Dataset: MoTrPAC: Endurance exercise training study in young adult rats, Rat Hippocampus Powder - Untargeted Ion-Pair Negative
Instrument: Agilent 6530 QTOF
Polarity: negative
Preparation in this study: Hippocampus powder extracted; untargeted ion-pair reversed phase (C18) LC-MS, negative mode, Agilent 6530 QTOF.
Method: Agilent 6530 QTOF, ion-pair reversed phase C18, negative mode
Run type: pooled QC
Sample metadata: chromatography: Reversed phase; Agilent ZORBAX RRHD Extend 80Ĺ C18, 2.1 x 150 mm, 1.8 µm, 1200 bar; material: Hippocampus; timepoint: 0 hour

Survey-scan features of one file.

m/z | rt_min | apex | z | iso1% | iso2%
501.008 | 1.13 | 4.5e4 | - | - | -
434.975 | 1.13 | 4.5e4 | 1 | 14 | 27
532.958 | 1.13 | 4.3e4 | - | - | -
616.964 | 1.13 | 3.7e4 | 1 | 16 | 16
1088.905 | 1.13 | 3.5e4 | 1 | 35 | 69
321.017 | 1.13 | 3.5e4 | 1 | 11 | -
878.963 | 1.13 | 3.4e4 | 1 | 21 | -
336.992 | 1.13 | 3.3e4 | - | - | -
1154.938 | 1.13 | 3.1e4 | 1 | 45 | 72
826.906 | 1.13 | 3.1e4 | 1 | 24 | 58
1170.913 | 1.13 | 3.1e4 | 1 | 45 | 66
157.001 | 1.13 | 3.0e4 | - | - | -
665.023 | 1.13 | 3.0e4 | - | - | -
1006.897 | 1.13 | 2.9e4 | 1 | 34 | 67
910.913 | 1.13 | 2.8e4 | 1 | 22 | 27
1074.929 | 1.13 | 2.7e4 | 1 | 26 | -
600.990 | 1.13 | 2.4e4 | 1 | 20 | 11
1138.963 | 1.13 | 2.3e4 | 1 | 42 | 59
305.042 | 1.13 | 2.1e4 | - | - | -
1058.955 | 1.13 | 2.1e4 | 1 | 30 | 27
1186.888 | 1.13 | 1.9e4 | 1 | 44 | 85
1104.880 | 1.13 | 1.7e4 | 1 | 35 | 86
599.994 | 1.13 | 1.6e4 | - | - | -
450.949 | 1.13 | 1.6e4 | - | - | -
548.932 | 1.13 | 1.4e4 | 1 | 16 | -
223.034 | 1.13 | 1.4e4 | - | - | -
534.957 | 1.13 | 1.3e4 | 1 | 16 | 17
352.967 | 1.13 | 1.2e4 | - | - | -
744.898 | 1.13 | 1.1e4 | - | - | -
1022.873 | 1.13 | 1.0e4 | 1 | 30 | 66
59.018 | 1.13 | 1.0e4 | - | - | -
927.022 | 1.13 | 1.0e4 | 1 | 31 | -
895.942 | 1.13 | 9.5e3 | - | - | -
896.939 | 1.13 | 8.8e3 | - | - | -
503.008 | 1.13 | 8.2e3 | - | - | -
715.950 | 1.13 | 8.1e3 | - | - | -
716.947 | 1.13 | 8.0e3 | - | - | -
1163.926 | 1.13 | 7.2e3 | - | - | -
842.881 | 1.13 | 6.9e3 | - | - | -
746.897 | 1.13 | 6.7e3 | - | - | -
